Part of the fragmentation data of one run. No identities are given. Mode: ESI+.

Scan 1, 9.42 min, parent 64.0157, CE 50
41.095, 0.75
42.827, 0.84
44.876, 0.77
45.501, 0.90
49.525, 1.00
50.290, 0.86
51.660, 0.75
58.289, 0.84
58.700, 0.82
59.090, 0.74

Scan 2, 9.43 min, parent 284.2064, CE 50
75.896, 0.86
84.114, 0.79
86.448, 0.89
91.462, 0.80
109.472, 0.85
115.511, 1.00
255.480, 0.76

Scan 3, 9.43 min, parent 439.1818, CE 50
58.224, 0.47
58.261, 0.50
64.642, 0.51
101.432, 0.55
109.638, 0.49
112.264, 0.61
120.081, 1.00
143.546, 0.49

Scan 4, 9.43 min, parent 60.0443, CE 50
43.018, 0.38
52.318, 0.01
60.044, 1.00

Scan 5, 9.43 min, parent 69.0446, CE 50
53.578, 0.10
59.247, 0.10
69.045, 1.00

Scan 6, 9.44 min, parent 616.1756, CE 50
72.995, 0.12
106.847, 0.10
347.953, 0.14
398.438, 0.12
483.130, 0.16
497.143, 0.42
498.151, 0.56
557.160, 0.66
616.176, 1.00

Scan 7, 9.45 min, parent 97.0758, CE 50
97.076, 1.00

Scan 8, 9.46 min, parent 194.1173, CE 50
45.899, 0.06
58.065, 0.30
107.050, 0.22
135.044, 1.00
194.117, 0.56

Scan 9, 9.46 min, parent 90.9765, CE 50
57.072, 1.00

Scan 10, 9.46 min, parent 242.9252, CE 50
50.416, 0.81
51.452, 0.87
58.440, 0.96
66.104, 0.84
85.971, 1.00
93.333, 0.98

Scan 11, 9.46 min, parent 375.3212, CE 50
77.908, 0.88
78.843, 0.82
89.564, 1.00
126.299, 0.76
325.510, 0.83

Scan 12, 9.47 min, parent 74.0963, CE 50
46.065, 0.11
74.096, 1.00

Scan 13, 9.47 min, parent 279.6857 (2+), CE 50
60.081, 0.09
67.054, 0.07
70.065, 0.19
84.081, 0.23
120.081, 0.29
128.107, 0.05
183.149, 0.24
206.152, 0.56
279.686, 1.00
306.217, 0.20

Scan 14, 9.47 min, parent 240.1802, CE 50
88.076, 1.00
95.239, 0.91
126.620, 0.65
131.308, 0.68
184.517, 0.83

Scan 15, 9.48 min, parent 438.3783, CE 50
65.884, 1.00
101.967, 0.84
186.209, 0.90
430.510, 0.99

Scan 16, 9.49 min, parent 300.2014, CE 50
93.041, 1.00
108.852, 0.99
152.191, 0.98

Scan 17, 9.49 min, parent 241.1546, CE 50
59.946, 0.31
70.065, 0.91
88.076, 0.57
131.118, 1.00
241.155, 0.93

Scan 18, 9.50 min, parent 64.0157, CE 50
43.627, 1.00
44.478, 0.99

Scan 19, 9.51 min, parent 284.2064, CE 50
51.076, 0.22
54.315, 0.23
101.162, 0.21
112.419, 0.20
193.716, 0.22
239.106, 1.00

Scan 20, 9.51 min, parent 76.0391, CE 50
48.091, 1.00
76.039, 0.97

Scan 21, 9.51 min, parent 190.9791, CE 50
47.023, 0.87
57.718, 0.78
58.902, 0.82
61.016, 1.00
109.635, 0.82
118.347, 0.92
131.242, 0.95

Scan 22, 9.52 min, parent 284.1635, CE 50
88.076, 0.10
201.945, 0.08
239.106, 1.00

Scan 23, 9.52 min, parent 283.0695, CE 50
88.076, 0.05
127.888, 0.04
131.118, 0.10
239.106, 1.00
283.070, 0.91

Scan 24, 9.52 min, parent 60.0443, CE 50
42.034, 0.02
43.018, 0.42
45.555, 0.01
52.931, 0.01
55.261, 0.01
60.044, 1.00

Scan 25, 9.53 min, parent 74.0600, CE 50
46.065, 1.00

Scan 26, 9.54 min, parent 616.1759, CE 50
123.161, 0.20
483.124, 0.26
497.138, 0.27
498.150, 0.80
557.161, 0.71
616.177, 1.00

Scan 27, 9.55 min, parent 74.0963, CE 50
46.065, 0.11
74.096, 1.00

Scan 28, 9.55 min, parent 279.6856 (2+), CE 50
60.081, 0.07
70.065, 0.17
84.081, 0.24
120.081, 0.29
128.107, 0.07
183.149, 0.26
206.152, 0.66
240.170, 0.10
279.686, 1.00
306.218, 0.15

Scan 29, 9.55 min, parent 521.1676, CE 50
261.088, 0.06
283.029, 0.02
283.040, 0.02
283.070, 1.00
283.110, 0.02
423.077, 0.02
469.047, 0.02

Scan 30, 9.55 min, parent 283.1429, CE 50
61.719, 0.16
78.563, 0.14
239.105, 0.27
240.109, 0.63
241.102, 1.00

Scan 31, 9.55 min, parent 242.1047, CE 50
71.068, 0.06
84.081, 0.07
89.079, 0.08
98.079, 0.05
131.118, 0.07
132.122, 0.16
154.034, 0.06
242.105, 1.00

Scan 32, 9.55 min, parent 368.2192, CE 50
88.919, 0.94
96.916, 0.88
135.165, 0.92
147.903, 1.00
166.852, 0.98

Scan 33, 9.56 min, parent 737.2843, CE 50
157.133, 0.04
261.088, 1.00

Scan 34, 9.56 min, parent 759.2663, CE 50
239.045, 0.01
261.088, 0.08
283.070, 1.00
521.167, 0.02

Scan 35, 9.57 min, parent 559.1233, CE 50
67.654, 0.35
230.568, 0.34
246.796, 0.38
287.674, 0.38
299.045, 1.00
556.179, 0.51

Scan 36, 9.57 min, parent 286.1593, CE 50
63.036, 0.26
241.103, 1.00

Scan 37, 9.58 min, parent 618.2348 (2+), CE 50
141.617, 0.24
156.476, 0.20
170.336, 0.24
261.088, 1.00

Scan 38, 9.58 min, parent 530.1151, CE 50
66.885, 0.13
157.134, 0.55
170.014, 0.16
233.977, 0.14
251.987, 0.32
262.007, 1.00
292.022, 0.59
293.024, 0.73
310.029, 0.18
411.045, 0.15

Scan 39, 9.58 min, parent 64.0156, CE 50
49.655, 1.00

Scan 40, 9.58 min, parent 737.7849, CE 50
157.133, 0.04
261.088, 1.00
262.091, 0.06

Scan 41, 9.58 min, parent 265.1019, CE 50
63.019, 0.05
114.072, 0.21
115.906, 0.06
219.887, 0.05
247.092, 1.00

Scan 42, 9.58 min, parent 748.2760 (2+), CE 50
160.751, 0.11
261.088, 0.89
263.338, 0.10
282.541, 0.10
283.070, 1.00
287.280, 0.10
307.796, 0.11
687.069, 0.11
833.915, 0.11
966.647, 0.12

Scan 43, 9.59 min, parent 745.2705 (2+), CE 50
176.647, 0.17
228.422, 0.26
261.087, 1.00
277.062, 0.49
507.173, 0.20
1275.819, 0.17

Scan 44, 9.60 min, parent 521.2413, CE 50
174.172, 0.06
227.228, 0.07
261.091, 0.12
283.070, 1.00
424.396, 0.06

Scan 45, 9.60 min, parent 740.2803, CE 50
157.134, 0.07
261.088, 1.00
262.091, 0.56
263.084, 0.44
264.087, 0.22

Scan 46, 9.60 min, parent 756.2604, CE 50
261.087, 0.39
261.161, 0.28
277.060, 1.00
278.066, 0.40
279.060, 0.73
283.069, 0.38
323.829, 0.31
518.145, 0.29
533.320, 0.29
721.200, 0.35

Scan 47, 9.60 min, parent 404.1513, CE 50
74.024, 0.22
131.118, 0.19
141.813, 0.11
239.105, 1.00

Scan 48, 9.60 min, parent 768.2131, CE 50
157.133, 0.31
251.993, 0.25
262.008, 0.35
292.027, 1.00
530.127, 0.29
743.226, 0.24

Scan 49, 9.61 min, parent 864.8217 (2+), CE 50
151.466, 0.04
245.924, 0.04
261.088, 1.00
262.091, 0.11
277.063, 0.47
278.063, 0.05
290.019, 0.04
499.184, 0.06

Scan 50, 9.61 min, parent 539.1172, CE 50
62.909, 0.04
128.094, 0.11
240.962, 0.05
270.974, 0.10
299.005, 0.11
301.019, 1.00
539.119, 0.15

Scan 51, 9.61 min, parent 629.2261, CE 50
71.553, 0.82
71.846, 1.00
77.742, 0.91
93.881, 0.93
163.225, 0.87
284.795, 0.92

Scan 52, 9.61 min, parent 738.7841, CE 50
100.076, 0.02
157.133, 0.06
158.137, 0.02
174.020, 0.01
261.088, 1.00
262.091, 0.37
263.085, 0.13

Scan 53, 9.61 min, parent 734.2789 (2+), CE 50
155.022, 0.06
156.236, 0.08
189.119, 0.07
214.508, 0.06
239.106, 1.00
277.053, 0.62
295.063, 0.08
515.152, 0.62
516.155, 0.18
598.990, 0.07

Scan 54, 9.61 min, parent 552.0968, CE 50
77.460, 0.96
153.261, 1.00
172.374, 0.95

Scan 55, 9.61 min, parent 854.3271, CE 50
131.118, 0.18
239.106, 1.00
240.108, 0.15
241.103, 0.07
277.062, 0.45
498.149, 0.07
515.152, 0.11
516.974, 0.07
616.176, 0.17
827.624, 0.07

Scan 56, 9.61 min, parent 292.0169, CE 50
55.682, 0.71
59.362, 0.72
61.165, 0.68
115.623, 0.64
133.815, 0.75
162.654, 0.81
228.427, 0.79
262.007, 1.00

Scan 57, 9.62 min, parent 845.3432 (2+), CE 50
226.036, 0.10
239.106, 0.94
251.820, 0.11
261.088, 1.00
411.531, 0.13
499.177, 0.12
1389.758, 0.11

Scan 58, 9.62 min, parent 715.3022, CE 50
131.118, 0.23
239.106, 1.00
240.108, 0.48
241.104, 0.29
242.107, 0.16
503.502, 0.10

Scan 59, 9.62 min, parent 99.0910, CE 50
47.502, 0.87
61.636, 1.00
66.721, 0.82
70.029, 0.84
82.885, 0.74
87.152, 0.83
92.873, 0.91

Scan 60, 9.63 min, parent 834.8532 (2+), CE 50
180.802, 0.05
239.106, 1.00
240.110, 0.14
353.614, 0.04
410.384, 0.05
1052.906, 0.06

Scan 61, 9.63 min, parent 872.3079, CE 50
97.237, 0.12
109.754, 0.15
234.290, 0.13
277.062, 1.00

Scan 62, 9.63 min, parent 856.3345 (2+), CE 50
228.417, 0.21
239.105, 0.25
261.088, 1.00
394.706, 0.17
846.429, 0.19
1677.834, 0.24

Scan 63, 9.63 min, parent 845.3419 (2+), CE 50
175.928, 0.20
189.603, 0.22
239.106, 1.00
261.087, 0.63
424.258, 0.17
643.631, 0.20
762.259, 0.24
1629.264, 0.22

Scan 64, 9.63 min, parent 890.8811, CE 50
110.071, 0.84
119.499, 0.66
371.583, 1.00
607.725, 0.77
630.788, 0.72

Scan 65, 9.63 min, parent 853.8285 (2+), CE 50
239.106, 1.00
240.108, 0.07
249.568, 0.04
277.061, 0.49
278.063, 0.08
515.151, 0.13
557.166, 0.05
616.177, 0.04
1132.848, 0.04
1637.909, 0.04

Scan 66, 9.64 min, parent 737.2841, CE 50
157.134, 0.04
261.088, 1.00

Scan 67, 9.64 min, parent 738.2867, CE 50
157.133, 0.04
158.136, 0.02
261.088, 1.00
262.091, 0.44

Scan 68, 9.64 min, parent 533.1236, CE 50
184.005, 0.01
186.019, 0.01
235.965, 0.02
265.977, 0.02
294.008, 0.04
295.026, 0.10
295.979, 0.02
296.024, 1.00
337.050, 0.08

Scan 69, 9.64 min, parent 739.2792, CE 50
84.080, 0.01
157.133, 0.06
261.088, 1.00
262.091, 0.17
263.084, 0.36

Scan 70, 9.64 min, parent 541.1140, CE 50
62.913, 0.07
81.097, 0.08
128.095, 0.20
177.086, 0.09
226.234, 0.08
272.971, 0.10
303.016, 1.00
348.017, 0.07
541.115, 0.18

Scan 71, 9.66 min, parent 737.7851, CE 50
100.076, 0.01
157.133, 0.04
261.088, 1.00
262.091, 0.06

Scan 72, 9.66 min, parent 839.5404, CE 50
167.313, 0.83
173.180, 0.80
194.039, 0.89
735.034, 1.00

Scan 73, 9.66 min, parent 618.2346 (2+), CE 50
152.875, 0.63
261.090, 1.00
271.080, 0.56
307.489, 0.70
328.648, 0.72

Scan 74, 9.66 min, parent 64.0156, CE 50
40.831, 1.00
47.353, 0.86

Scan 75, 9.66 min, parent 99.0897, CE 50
40.976, 1.00
42.137, 0.71
77.174, 0.76
77.246, 0.74
85.746, 0.81

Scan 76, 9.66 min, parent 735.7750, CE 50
131.118, 0.31
239.106, 1.00
240.111, 0.23
277.053, 0.76
388.803, 0.18
515.149, 0.26
542.475, 0.18

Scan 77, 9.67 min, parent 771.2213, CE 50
234.966, 0.01
264.978, 0.02
293.011, 0.04
294.992, 0.01
295.025, 1.00
336.051, 0.04
450.977, 0.01
533.123, 0.22
533.218, 0.02

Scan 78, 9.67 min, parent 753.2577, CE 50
277.062, 1.00
278.064, 0.60
279.058, 0.92
638.836, 0.50

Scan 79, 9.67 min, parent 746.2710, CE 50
190.962, 0.45
261.089, 1.00
298.939, 0.45
427.347, 0.56
503.366, 0.47
514.499, 0.50

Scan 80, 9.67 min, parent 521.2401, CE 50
59.091, 0.43
79.325, 0.44
83.997, 0.44
142.442, 0.38
283.067, 1.00

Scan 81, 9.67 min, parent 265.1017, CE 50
114.072, 0.22
169.115, 0.05
184.790, 0.05
207.120, 0.05
247.092, 1.00
247.122, 0.07

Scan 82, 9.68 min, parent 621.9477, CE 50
67.437, 0.94
89.876, 0.85
106.445, 0.91
146.497, 0.85
183.125, 0.92
344.142, 1.00

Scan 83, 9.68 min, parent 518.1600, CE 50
73.136, 0.87
88.705, 1.00
150.948, 0.92

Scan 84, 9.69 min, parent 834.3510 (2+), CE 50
159.259, 0.10
169.129, 0.13
228.427, 0.16
239.106, 1.00
240.107, 0.18
241.103, 0.13
283.886, 0.11
688.146, 0.12
1621.430, 0.13

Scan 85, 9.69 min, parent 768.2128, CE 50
157.133, 0.78
262.007, 0.80
292.024, 1.00
293.027, 0.70
358.655, 0.22
448.137, 0.35
530.121, 0.96

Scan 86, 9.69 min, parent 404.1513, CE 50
125.847, 0.15
131.119, 0.18
199.971, 0.16
239.107, 1.00

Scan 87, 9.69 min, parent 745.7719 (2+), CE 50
228.429, 0.63
261.089, 1.00
534.654, 0.44
1301.704, 0.46

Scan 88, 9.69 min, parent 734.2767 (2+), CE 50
160.856, 0.12
239.106, 1.00
240.110, 0.13
277.053, 0.55
278.054, 0.13
515.147, 0.66
516.152, 0.23

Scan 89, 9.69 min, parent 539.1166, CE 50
98.006, 0.05
99.105, 0.06
117.953, 0.05
128.095, 0.10
239.107, 0.05
270.974, 0.07
299.006, 0.16
301.019, 1.00
383.330, 0.05
539.120, 0.18

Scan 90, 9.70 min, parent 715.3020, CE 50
84.080, 0.02
88.076, 0.04
112.100, 0.02
131.118, 0.10
143.118, 0.02
152.038, 0.03
192.056, 0.01
239.106, 1.00

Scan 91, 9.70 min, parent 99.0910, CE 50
42.911, 0.91
43.994, 0.92
44.062, 0.91
54.069, 0.96
58.974, 0.98
63.925, 0.91
71.087, 0.95
79.082, 0.98
82.114, 0.93
93.947, 1.00

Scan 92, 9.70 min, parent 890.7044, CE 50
119.103, 0.76
157.006, 0.90
338.742, 0.93
487.772, 1.00

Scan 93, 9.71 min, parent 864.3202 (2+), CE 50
150.942, 0.14
157.162, 0.15
171.201, 0.15
171.308, 0.15
207.742, 0.18
261.088, 1.00
277.063, 0.46
432.118, 0.15
609.724, 0.16
626.194, 0.14

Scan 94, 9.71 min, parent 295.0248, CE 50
50.060, 0.10
53.024, 0.11
171.159, 0.12
257.313, 0.10
295.026, 1.00

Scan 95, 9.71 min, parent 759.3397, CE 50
103.451, 0.40
113.331, 0.45
131.385, 0.39
239.105, 0.93
283.070, 1.00
330.522, 0.46

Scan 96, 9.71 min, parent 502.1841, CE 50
85.916, 0.14
166.120, 0.14
220.208, 0.14
239.106, 0.27
246.095, 1.00
261.089, 0.31
262.091, 0.42
263.086, 0.32
264.087, 0.32

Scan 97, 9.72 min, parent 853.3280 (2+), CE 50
171.152, 0.04
222.468, 0.04
239.106, 1.00
239.137, 0.05
274.710, 0.04
277.061, 0.58
495.993, 0.04
515.154, 0.09
1238.427, 0.04

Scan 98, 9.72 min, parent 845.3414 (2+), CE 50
186.457, 0.11
196.455, 0.09
239.106, 1.00
261.088, 0.71
542.485, 0.08
646.241, 0.09

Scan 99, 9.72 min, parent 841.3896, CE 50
101.409, 0.93
130.731, 1.00
173.982, 0.94

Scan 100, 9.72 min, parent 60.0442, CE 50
43.018, 0.34
60.044, 1.00

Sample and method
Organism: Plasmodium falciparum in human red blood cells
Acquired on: Thermo Orbitrap Exploris 240
Sample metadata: time: 8 h; treatment: vehicle (DMSO); material: red blood cells; strain: PfD7-GFP; health: infected; chromatography: HILIC; Atlantis Premier BEH Z-HILIC (100 x 2.1mm, 1.7um)
Dataset: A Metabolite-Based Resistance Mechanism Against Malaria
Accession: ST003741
